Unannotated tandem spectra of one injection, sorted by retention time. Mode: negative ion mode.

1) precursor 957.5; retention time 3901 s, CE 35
[
941.6,0.31
940.6,0.82
929.8,0.14
923.4,0.59
900.4,1.00
898.4,0.19
897.5,0.14
779.8,0.38
734.6,0.28
666.2,0.15
645.5,0.14
599.4,0.47
598.8,0.53
589.4,0.26
527.6,0.61
526.2,0.47
499.3,0.32
498.5,0.14
491.8,0.22
483.0,0.17
446.5,0.19
438.6,0.37
]

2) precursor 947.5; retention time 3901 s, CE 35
[
911.6,1.00
909.8,0.02
609.6,0.04
]

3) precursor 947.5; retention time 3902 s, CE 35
[
912.6,1.00
835.7,0.04
]

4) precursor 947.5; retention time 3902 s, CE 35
[
913.8,0.29
913.1,0.06
911.5,1.00
803.3,0.04
653.7,0.07
653.0,0.02
]

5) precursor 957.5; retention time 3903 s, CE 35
[
941.4,0.94
940.4,0.16
928.8,0.19
923.9,0.15
900.2,1.00
879.2,0.14
859.9,0.12
848.4,0.60
829.7,0.23
796.6,0.19
779.5,0.22
778.7,0.45
735.4,0.25
734.5,0.11
724.5,0.25
628.3,0.20
617.7,0.16
598.4,0.43
597.2,0.11
571.3,0.29
526.5,0.73
425.4,0.17
]

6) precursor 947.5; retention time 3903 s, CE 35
[
911.5,1.00
]

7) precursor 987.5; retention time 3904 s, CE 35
[
971.0,0.06
968.8,0.39
945.8,0.09
940.9,0.33
929.9,0.07
928.7,0.17
914.8,0.27
913.5,0.22
912.5,1.00
908.7,0.30
896.6,0.05
842.5,0.11
841.6,0.07
492.6,0.07
]

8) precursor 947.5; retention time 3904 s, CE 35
[
912.5,1.00
]

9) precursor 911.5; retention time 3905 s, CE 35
[
895.6,0.48
894.5,1.00
851.6,0.08
850.5,0.13
767.5,0.13
766.6,0.16
748.3,0.08
704.4,0.15
617.5,0.16
616.5,0.35
615.5,0.13
598.5,0.10
572.5,0.20
571.5,0.06
527.6,0.09
526.6,0.28
525.3,0.20
459.5,0.06
458.5,0.25
457.5,0.15
438.4,0.09
437.4,0.13
]

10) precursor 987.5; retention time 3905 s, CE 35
[
972.8,0.21
970.5,0.04
930.3,0.40
929.5,0.21
928.3,0.07
926.2,0.07
916.7,0.08
914.7,0.53
912.6,1.00
911.7,0.07
819.2,0.20
624.2,0.04
]

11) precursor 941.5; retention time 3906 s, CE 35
[
923.5,1.00
879.4,0.26
795.6,0.47
777.5,0.06
751.4,0.05
733.5,0.21
633.4,0.05
615.6,0.46
597.4,0.25
571.5,0.06
553.5,0.07
525.5,0.45
457.4,0.25
455.2,0.02
437.4,0.20
425.5,0.05
409.6,0.02
359.2,0.02
]

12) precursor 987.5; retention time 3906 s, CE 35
[
971.6,0.27
970.6,0.36
968.8,0.31
965.0,0.46
953.8,0.11
944.3,0.28
942.4,0.28
929.8,0.07
926.8,0.63
917.6,0.18
915.8,0.25
914.7,0.07
913.7,1.00
912.9,0.58
911.6,0.49
909.6,0.14
908.3,0.31
878.4,0.29
797.5,0.30
745.4,0.12
]

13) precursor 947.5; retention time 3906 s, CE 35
[
930.8,0.04
912.6,1.00
911.7,0.59
902.1,0.08
889.3,0.02
808.3,0.04
777.3,0.07
705.3,0.07
663.5,0.02
]

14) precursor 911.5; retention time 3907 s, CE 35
[
895.6,0.41
894.5,1.00
850.5,0.12
767.6,0.09
766.5,0.24
705.5,0.05
704.4,0.13
617.4,0.09
616.5,0.28
615.5,0.07
598.4,0.11
572.4,0.14
571.4,0.06
554.6,0.05
526.5,0.20
525.6,0.10
498.5,0.05
459.4,0.06
458.4,0.25
457.4,0.17
438.5,0.12
437.4,0.07
]

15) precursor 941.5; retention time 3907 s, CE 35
[
924.0,0.04
923.4,1.00
879.6,0.18
795.6,0.37
777.5,0.05
751.7,0.07
733.6,0.19
633.5,0.05
615.5,0.28
597.5,0.12
571.3,0.07
553.4,0.04
525.5,0.48
457.4,0.24
437.4,0.15
425.5,0.04
]

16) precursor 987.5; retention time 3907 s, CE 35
[
971.5,0.20
970.6,0.11
969.7,0.14
953.8,0.45
952.6,0.09
946.1,0.07
929.6,0.51
922.8,0.06
914.5,0.16
913.5,0.06
912.5,1.00
911.3,0.32
908.7,0.14
889.6,0.07
863.9,0.18
857.5,0.06
844.8,0.23
830.2,0.07
571.4,0.11
538.4,0.21
507.6,0.20
349.3,0.11
]

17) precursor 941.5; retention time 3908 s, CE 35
[
924.5,1.00
923.5,0.69
880.6,0.20
879.5,0.21
796.6,0.25
795.5,0.31
752.4,0.07
734.4,0.22
733.3,0.27
616.4,0.27
615.5,0.41
598.5,0.15
597.4,0.14
571.3,0.06
526.4,0.36
525.5,0.53
465.2,0.06
458.6,0.15
457.4,0.30
438.4,0.08
437.5,0.17
425.3,0.06
]

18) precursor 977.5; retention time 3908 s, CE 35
[
941.5,1.00
913.5,0.06
]

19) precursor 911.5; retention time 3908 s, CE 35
[
895.5,0.34
894.5,1.00
851.6,0.04
850.4,0.12
767.5,0.06
766.6,0.15
704.4,0.13
617.5,0.09
616.5,0.32
615.4,0.10
598.5,0.08
573.3,0.03
572.4,0.10
571.4,0.05
527.5,0.06
526.5,0.24
525.6,0.11
459.5,0.06
458.5,0.23
457.5,0.13
438.5,0.05
437.3,0.05
]

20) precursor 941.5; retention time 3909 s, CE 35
[
923.6,1.00
879.6,0.29
796.6,0.03
795.5,0.32
777.5,0.03
751.5,0.04
733.4,0.21
633.4,0.08
615.6,0.42
597.4,0.22
571.4,0.06
553.4,0.07
525.5,0.67
497.6,0.02
477.0,0.03
467.7,0.03
457.5,0.27
455.5,0.04
437.4,0.31
425.1,0.05
409.5,0.03
391.5,0.03
]

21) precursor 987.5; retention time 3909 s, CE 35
[
971.2,0.31
968.6,0.51
954.4,0.21
953.3,0.21
945.7,0.53
944.6,0.22
914.5,0.36
913.6,0.80
912.6,0.80
909.7,0.43
908.5,1.00
907.5,0.29
899.3,0.27
878.4,0.37
863.7,0.46
844.5,0.29
826.3,0.18
770.5,0.14
716.6,0.47
566.5,0.20
524.3,0.37
467.3,0.29
]

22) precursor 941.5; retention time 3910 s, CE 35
[
924.6,0.72
923.4,1.00
880.5,0.22
879.4,0.31
796.5,0.27
795.5,0.21
751.5,0.05
734.5,0.12
733.5,0.33
616.4,0.19
615.4,0.43
598.3,0.13
597.4,0.28
553.4,0.04
526.4,0.32
525.5,0.53
465.2,0.04
458.4,0.14
457.4,0.34
455.5,0.08
438.5,0.08
437.4,0.14
]

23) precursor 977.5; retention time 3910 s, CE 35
[
941.6,1.00
]

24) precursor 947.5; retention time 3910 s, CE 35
[
919.7,0.09
913.9,0.08
912.6,0.10
904.5,0.09
887.4,0.04
803.5,0.59
739.5,0.04
707.3,0.06
653.5,1.00
569.2,0.08
305.3,0.04
]

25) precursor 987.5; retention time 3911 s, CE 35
[
967.8,0.57
949.7,0.16
927.9,0.49
883.6,1.00
]

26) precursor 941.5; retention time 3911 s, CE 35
[
924.5,0.47
923.4,1.00
880.5,0.11
879.5,0.26
796.6,0.29
795.6,0.35
777.5,0.09
734.5,0.15
733.5,0.29
616.5,0.24
615.5,0.49
598.4,0.13
597.4,0.22
571.4,0.08
553.6,0.07
526.5,0.33
525.5,0.58
458.4,0.16
457.4,0.27
455.6,0.05
438.6,0.06
437.5,0.17
]

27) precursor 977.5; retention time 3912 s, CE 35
[
941.6,1.00
913.6,0.04
]

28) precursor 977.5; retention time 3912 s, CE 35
[
942.5,0.67
941.6,1.00
]

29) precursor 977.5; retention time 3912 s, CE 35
[
942.5,1.00
933.6,0.05
]

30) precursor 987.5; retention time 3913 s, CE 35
[
966.7,1.00
841.4,0.84
643.5,0.67
311.2,1.00
]

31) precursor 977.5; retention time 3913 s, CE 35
[
942.7,0.04
941.6,1.00
]

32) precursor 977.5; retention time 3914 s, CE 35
[
943.6,0.51
942.6,0.54
941.5,1.00
933.6,0.33
911.6,0.07
833.4,0.05
787.5,0.02
653.7,0.03
]

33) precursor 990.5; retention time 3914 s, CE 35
[
928.3,0.08
878.6,1.00
845.6,0.45
844.5,0.04
843.9,0.36
745.6,0.06
725.2,0.09
724.6,0.56
668.6,0.07
594.6,0.19
566.4,0.26
556.2,0.22
540.2,0.28
402.4,0.16
]

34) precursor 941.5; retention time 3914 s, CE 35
[
925.6,0.64
924.5,1.00
881.5,0.17
880.5,0.35
797.5,0.15
796.4,0.34
735.3,0.08
734.5,0.26
733.4,0.06
617.5,0.14
616.4,0.31
615.6,0.12
598.4,0.26
597.3,0.08
527.6,0.12
526.5,0.41
525.5,0.24
459.5,0.07
458.4,0.24
457.4,0.18
438.4,0.13
437.5,0.12
]

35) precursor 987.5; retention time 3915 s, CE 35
[
966.8,1.00
]

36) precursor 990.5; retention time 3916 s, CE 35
[
879.4,0.20
878.5,1.00
874.2,0.05
844.4,0.50
843.7,0.34
810.3,0.05
745.7,0.12
637.4,0.08
620.3,0.15
619.6,0.07
567.6,0.11
566.6,0.32
550.7,0.18
390.3,0.04
]

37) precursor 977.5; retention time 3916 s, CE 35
[
942.6,1.00
941.5,0.40
]

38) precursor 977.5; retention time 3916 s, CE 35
[
943.6,0.27
942.6,1.00
941.5,0.55
933.6,0.16
911.4,0.04
]

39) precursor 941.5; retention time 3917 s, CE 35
[
925.5,0.72
924.5,1.00
881.6,0.09
880.5,0.27
797.6,0.15
796.5,0.33
735.4,0.08
734.4,0.21
733.4,0.08
617.5,0.15
616.5,0.33
615.5,0.16
598.4,0.23
597.3,0.12
527.6,0.21
526.5,0.54
525.5,0.23
459.5,0.08
458.5,0.31
457.4,0.14
438.4,0.14
437.4,0.08
]

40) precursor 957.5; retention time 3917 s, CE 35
[
894.9,0.15
877.0,0.28
795.3,0.08
786.7,0.26
777.6,0.37
776.8,0.09
645.3,0.19
633.6,0.32
628.6,0.05
627.0,0.15
615.8,0.08
597.4,0.37
540.3,0.11
513.2,0.15
499.5,0.24
498.4,0.09
473.6,0.20
472.8,0.07
465.3,1.00
457.8,0.07
437.7,0.14
329.4,0.34
]

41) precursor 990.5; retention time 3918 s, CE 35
[
946.6,0.13
879.1,0.05
878.4,0.30
845.5,0.17
844.3,0.41
842.5,0.71
620.8,0.08
576.6,0.11
566.4,0.98
540.3,1.00
532.3,0.12
487.9,0.07
485.4,0.13
416.1,0.18
]

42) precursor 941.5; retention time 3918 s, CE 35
[
925.5,0.58
924.5,1.00
881.6,0.11
880.5,0.27
797.6,0.12
796.6,0.25
735.6,0.10
734.6,0.14
733.8,0.08
617.5,0.15
616.5,0.34
615.5,0.12
599.5,0.07
598.4,0.15
597.5,0.09
527.6,0.16
526.4,0.49
525.5,0.17
458.5,0.19
457.5,0.16
438.4,0.09
437.4,0.07
]

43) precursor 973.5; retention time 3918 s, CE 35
[
935.5,0.44
915.5,0.28
913.8,0.22
911.4,0.16
793.5,0.19
760.0,0.09
630.5,1.00
539.4,0.20
436.5,0.21
]

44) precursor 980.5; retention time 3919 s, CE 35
[
962.5,0.36
944.6,0.09
943.5,1.00
941.7,0.43
934.6,0.32
933.5,0.51
900.7,0.41
834.4,0.09
833.6,0.04
832.9,0.09
798.7,0.16
787.5,0.16
786.6,0.30
671.8,0.12
654.5,0.18
653.4,0.73
555.5,0.06
447.6,0.16
437.4,0.09
]

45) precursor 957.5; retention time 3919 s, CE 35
[
939.2,0.48
937.6,0.44
898.4,0.16
895.6,0.24
795.5,0.77
777.4,1.00
767.9,0.16
755.9,0.73
751.3,0.17
633.8,0.26
631.6,0.70
627.2,0.39
615.3,0.33
597.3,0.95
586.4,0.34
571.2,0.99
479.5,0.16
473.4,0.41
465.4,0.95
455.5,0.32
437.5,0.71
329.2,0.19
]

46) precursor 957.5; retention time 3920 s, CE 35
[
940.6,0.30
939.6,0.68
895.3,0.15
840.8,0.70
812.4,0.20
778.4,0.37
777.3,0.49
734.6,0.14
615.8,0.61
597.4,0.31
571.7,1.00
526.6,0.21
330.5,0.66
329.5,0.50
281.1,0.38
]

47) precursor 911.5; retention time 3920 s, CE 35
[
893.6,1.00
849.5,0.09
765.5,0.20
747.6,0.13
703.3,0.07
615.6,0.40
597.3,0.20
571.4,0.21
553.5,0.04
525.6,0.23
469.4,0.04
457.4,0.33
451.3,0.02
437.4,0.08
435.2,0.04
425.4,0.03
409.4,0.03
407.6,0.02
]

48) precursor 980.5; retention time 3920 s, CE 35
[
964.5,0.07
962.3,0.03
945.1,0.02
943.5,0.52
942.5,0.54
941.5,1.00
934.9,0.28
933.5,0.11
912.6,0.05
912.0,0.35
900.9,0.04
834.7,0.17
833.6,0.45
815.5,0.10
788.7,0.05
787.0,0.07
738.7,0.04
672.2,0.02
671.5,0.12
654.4,0.32
653.5,0.33
610.6,0.12
]

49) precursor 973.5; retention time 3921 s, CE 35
[
955.4,0.66
954.4,0.67
911.4,0.37
895.6,0.31
893.9,0.49
809.4,0.37
707.5,0.83
640.6,0.32
495.6,0.69
455.4,0.49
454.6,1.00
]

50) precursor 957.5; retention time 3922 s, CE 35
[
938.6,0.08
895.7,0.33
856.5,0.10
827.4,0.10
795.4,0.16
779.9,0.20
777.6,1.00
773.6,0.09
733.7,0.05
660.7,0.06
645.2,0.18
627.5,0.14
585.4,0.06
539.6,0.11
525.6,0.62
465.4,0.60
457.6,0.11
451.4,0.16
447.4,0.08
445.3,0.06
339.3,0.07
329.5,0.29
]

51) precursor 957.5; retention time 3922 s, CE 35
[
940.7,0.16
899.6,1.00
896.7,0.24
796.6,0.91
778.6,0.30
777.4,0.22
633.5,0.16
598.4,0.54
597.4,0.41
564.9,0.28
541.7,0.30
479.7,0.24
466.4,0.18
465.3,0.71
412.3,0.17
330.4,0.32
]

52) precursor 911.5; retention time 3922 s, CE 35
[
893.6,1.00
849.3,0.12
765.5,0.20
747.5,0.04
721.4,0.05
703.5,0.14
633.2,0.02
615.4,0.43
597.5,0.10
571.4,0.29
553.5,0.07
535.6,0.03
527.3,0.05
525.6,0.37
507.4,0.03
499.6,0.02
457.5,0.53
455.4,0.03
453.3,0.04
437.4,0.15
425.4,0.03
]

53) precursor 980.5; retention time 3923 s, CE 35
[
949.2,0.05
944.9,0.29
943.6,0.69
942.5,1.00
941.6,0.91
934.4,0.24
933.6,0.08
912.7,0.04
911.5,0.05
860.2,0.06
834.5,0.16
833.5,0.25
787.2,0.05
740.3,0.12
671.4,0.05
654.4,0.10
653.2,0.09
522.0,0.03
]

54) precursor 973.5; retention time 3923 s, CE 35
[
940.7,0.22
935.9,0.37
913.6,1.00
911.5,0.13
893.9,0.63
835.1,0.15
825.2,0.34
811.3,0.81
763.3,0.50
749.3,0.27
711.4,0.98
706.5,0.34
705.7,0.19
604.4,0.19
587.4,0.27
581.7,0.21
501.6,0.17
471.6,0.47
455.4,0.39
359.7,0.17
]

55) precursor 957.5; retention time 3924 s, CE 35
[
899.4,1.00
895.4,0.27
858.8,0.38
796.6,0.23
795.7,0.13
793.7,0.25
778.8,0.69
777.8,0.42
631.8,0.23
628.3,0.30
627.6,0.17
615.5,0.25
596.8,0.26
526.7,0.18
525.6,0.15
500.4,0.16
483.4,0.14
465.5,0.62
458.6,0.20
457.6,0.43
437.6,0.61
329.4,0.51
]

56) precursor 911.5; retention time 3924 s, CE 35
[
893.5,1.00
849.6,0.07
765.6,0.30
747.6,0.08
703.5,0.08
615.6,0.31
597.5,0.09
571.4,0.25
553.5,0.08
525.5,0.25
497.6,0.04
479.6,0.05
467.7,0.02
457.5,0.34
455.3,0.03
453.4,0.02
437.4,0.06
409.5,0.04
]

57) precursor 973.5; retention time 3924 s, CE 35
[
956.5,0.55
915.7,0.14
912.8,0.08
812.5,0.29
793.4,0.67
716.8,1.00
]

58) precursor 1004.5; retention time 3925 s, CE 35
[
932.7,1.00
]

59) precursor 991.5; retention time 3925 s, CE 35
[
972.0,0.12
912.5,0.32
879.3,1.00
845.4,0.72
843.6,0.61
834.0,0.31
816.1,0.64
729.5,0.11
725.1,0.41
623.6,0.12
566.3,0.11
533.4,0.75
369.2,0.39
299.9,0.65
]

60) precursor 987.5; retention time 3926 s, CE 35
[
968.5,0.96
560.4,1.00
]

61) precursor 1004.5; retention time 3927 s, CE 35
[
678.5,0.40
545.2,0.87
363.2,1.00
]

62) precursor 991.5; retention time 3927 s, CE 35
[
973.2,0.16
947.9,0.49
929.8,0.13
928.5,0.08
911.7,0.06
879.6,0.15
878.5,1.00
845.6,0.09
833.5,0.27
816.9,0.60
808.5,0.11
806.2,0.12
763.7,0.19
729.4,0.24
716.3,0.12
668.6,0.22
667.7,0.07
660.6,0.12
529.7,0.22
507.3,0.09
487.3,0.27
386.2,0.16
]

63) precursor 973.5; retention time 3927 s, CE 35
[
707.3,1.00
]

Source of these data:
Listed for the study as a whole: food metagenome, blank sample
MS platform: LTQ-FT (Thermo Fisher Scientific)
Sample: organism: food metagenome; food: Pork hum
Title: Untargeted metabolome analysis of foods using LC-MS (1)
